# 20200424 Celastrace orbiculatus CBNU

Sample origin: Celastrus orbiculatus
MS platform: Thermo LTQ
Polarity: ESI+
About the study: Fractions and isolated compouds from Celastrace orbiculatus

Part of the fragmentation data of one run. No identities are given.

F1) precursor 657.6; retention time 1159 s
strong (>30%): 639.6
medium (5-30%): 329.3 427.5 429.4 443.5 449.4 513.5 595.7 613.8 621.5
weak (<5%): 289.4 411.4 425.7 437.5 451.2 531.5

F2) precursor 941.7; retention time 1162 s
strong (>30%): 923.8
medium (5-30%): 425.5 443.5 453.4 497.4 621.5 639.6 657.4 727.5
weak (<5%): 449.4 754.2

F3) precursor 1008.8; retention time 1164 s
strong (>30%): 449.4 621.6 639.5 657.5 727.6 923.9 941.7
medium (5-30%): 425.3 429.5 443.4 515.5 531.5 603.5 615.4 671.6 905.8 959.8
weak (<5%): 331.1 405.4 431.4 577.5 595.7

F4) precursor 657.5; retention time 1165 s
strong (>30%): 639.6
medium (5-30%): 275.2 387.3 425.5 443.4 449.4 451.3 469.6 573.5 621.5
weak (<5%): 367.5 429.6 603.7

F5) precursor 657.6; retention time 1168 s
strong (>30%): 639.6
medium (5-30%): 425.3 429.4 443.4 531.6 613.6 621.5
weak (<5%): 445.6 449.5 595.7

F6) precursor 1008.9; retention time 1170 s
strong (>30%): 449.4 621.6 639.6 657.5 727.7 923.8 941.7
medium (5-30%): 429.4 443.3 515.5 531.4 603.6 959.7
weak (<5%): 331.3 389.4 431.3 595.7 615.4 905.9

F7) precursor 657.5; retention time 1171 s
strong (>30%): 639.6
medium (5-30%): 425.4 429.5 443.5 449.5 469.4 531.5 595.6 613.6 621.6
weak (<5%): 233.2 331.4 487.6 579.6

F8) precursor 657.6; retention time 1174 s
strong (>30%): 639.6
medium (5-30%): 425.5 429.4 443.5 449.3 451.4 513.5 595.7 621.6
weak (<5%): 263.3 293.4 307.1 603.7

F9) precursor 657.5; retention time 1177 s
strong (>30%): 639.5
medium (5-30%): 387.4 411.5 425.6 429.5 443.3 451.3 469.6 513.4 595.4 621.7
weak (<5%): 293.3 435.6 449.4 603.4

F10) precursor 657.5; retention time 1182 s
strong (>30%): 621.5 639.6
medium (5-30%): 263.2 399.5 429.5 443.5 449.3 595.6 603.7
weak (<5%): 487.4 515.4

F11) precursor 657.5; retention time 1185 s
strong (>30%): 639.6
medium (5-30%): 429.4 443.5 449.4 469.5 513.3 531.4 595.4 621.5
weak (<5%): 413.4

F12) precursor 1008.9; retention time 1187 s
strong (>30%): 449.3 621.6 639.5 657.6 727.6 923.7 941.8
medium (5-30%): 429.4 431.4 443.4 515.4 531.5 595.6 603.6 941.2 959.8
weak (<5%): 331.2 425.5 497.4 577.5 671.6 689.5

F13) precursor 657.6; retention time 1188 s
strong (>30%): 639.6
medium (5-30%): 371.4 429.4 443.4 577.4 595.8 613.7 621.7
weak (<5%): 433.3 449.4 531.4

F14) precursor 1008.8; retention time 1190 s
strong (>30%): 449.4 621.6 639.6 657.6 727.6 923.8 941.7
medium (5-30%): 331.2 425.4 429.4 431.5 443.5 515.4 595.5 959.7
weak (<5%): 513.5 531.5 671.5

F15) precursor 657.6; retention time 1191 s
strong (>30%): 639.6
medium (5-30%): 425.3 429.4 443.5 449.3 469.6 513.7 595.7 621.6
weak (<5%): 585.5

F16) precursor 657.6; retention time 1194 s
strong (>30%): 639.6
medium (5-30%): 331.4 389.4 411.4 425.3 443.4 449.5 503.5 513.5 547.6 595.7 621.6
weak (<5%): 291.3 493.7 603.7

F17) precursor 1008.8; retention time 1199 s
strong (>30%): 449.4 621.6 639.5 657.5 727.7 923.7 941.7
medium (5-30%): 431.4 443.4 497.4 515.4 531.3 595.6 603.5 959.8
weak (<5%): 331.2 405.4 425.4 429.5 513.4 905.7

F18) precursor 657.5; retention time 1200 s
strong (>30%): 639.6
medium (5-30%): 425.5 429.5 443.3 449.3 469.5 513.4 603.7 613.8 621.6
weak (<5%): 225.1 273.1 331.3 577.6

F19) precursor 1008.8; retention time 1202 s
strong (>30%): 449.3 621.6 639.7 657.5 727.6 923.7 941.8
medium (5-30%): 425.5 429.4 443.4 497.5 515.4 531.5 595.6 615.5 639.1 959.8
weak (<5%): 405.4 431.4

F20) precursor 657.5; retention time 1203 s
strong (>30%): 639.6
medium (5-30%): 443.4 449.4 513.6 595.7 603.6 613.6 621.6
weak (<5%): 389.4 425.3

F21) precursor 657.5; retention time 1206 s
strong (>30%): 639.6
medium (5-30%): 317.2 443.5 449.4 613.6 621.5
weak (<5%): 245.2 261.3 263.1 293.5 297.1 413.2 429.4 461.5 487.3

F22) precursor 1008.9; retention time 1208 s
strong (>30%): 449.4 621.6 639.5 657.6 727.7 923.7 941.7
medium (5-30%): 413.3 425.5 429.4 431.3 443.4 513.5 515.4 531.5 595.6 603.6 959.7
weak (<5%): 331.3 389.3 497.4 577.5

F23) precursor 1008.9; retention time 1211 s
strong (>30%): 449.4 621.5 639.6 657.5 727.7 923.7 941.7
medium (5-30%): 331.3 425.4 429.4 443.4 497.5 515.4 531.4 595.6 603.5 959.8
weak (<5%): 413.4 431.3

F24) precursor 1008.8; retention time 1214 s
strong (>30%): 449.4 621.5 639.5 657.5 727.6 923.8 941.7
medium (5-30%): 429.5 431.4 443.3 497.5 515.4 531.4 595.6 603.7 745.6 959.7
weak (<5%): 331.3 451.4 513.4 671.6

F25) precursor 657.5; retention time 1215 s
strong (>30%): 639.5
medium (5-30%): 187.1 389.2 429.5 443.5 621.6
weak (<5%): 449.4

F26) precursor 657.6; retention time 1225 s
strong (>30%): 639.6
medium (5-30%): 425.5 443.3 449.4 613.6 621.5
weak (<5%): 307.4 351.4 371.3 411.5

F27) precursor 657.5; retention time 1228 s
strong (>30%): 621.5 639.5
medium (5-30%): 265.3 319.3 323.2 371.7 407.4 427.2 429.5 443.5 449.4 451.4 453.3 469.5 487.6 513.3 577.8 613.6
weak (<5%): 331.3 343.4 395.3 479.4

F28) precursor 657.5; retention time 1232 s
strong (>30%): 639.6
medium (5-30%): 425.4 443.4 531.5 577.6 621.5
weak (<5%): 329.4 331.3 515.7 613.4

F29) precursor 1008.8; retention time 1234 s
strong (>30%): 449.4 621.5 639.6 657.5 727.7 923.8 941.7
medium (5-30%): 331.3 429.4 443.4 515.4 531.5 595.5 603.7 959.8
weak (<5%): 425.3 431.4 513.5 577.6

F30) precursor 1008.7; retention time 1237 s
strong (>30%): 449.4 621.6 639.6 657.5 727.7 923.8 941.8
medium (5-30%): 405.4 429.4 443.4 497.5 515.4 531.3 595.7 603.6 959.9
weak (<5%): 413.5 513.4 905.7
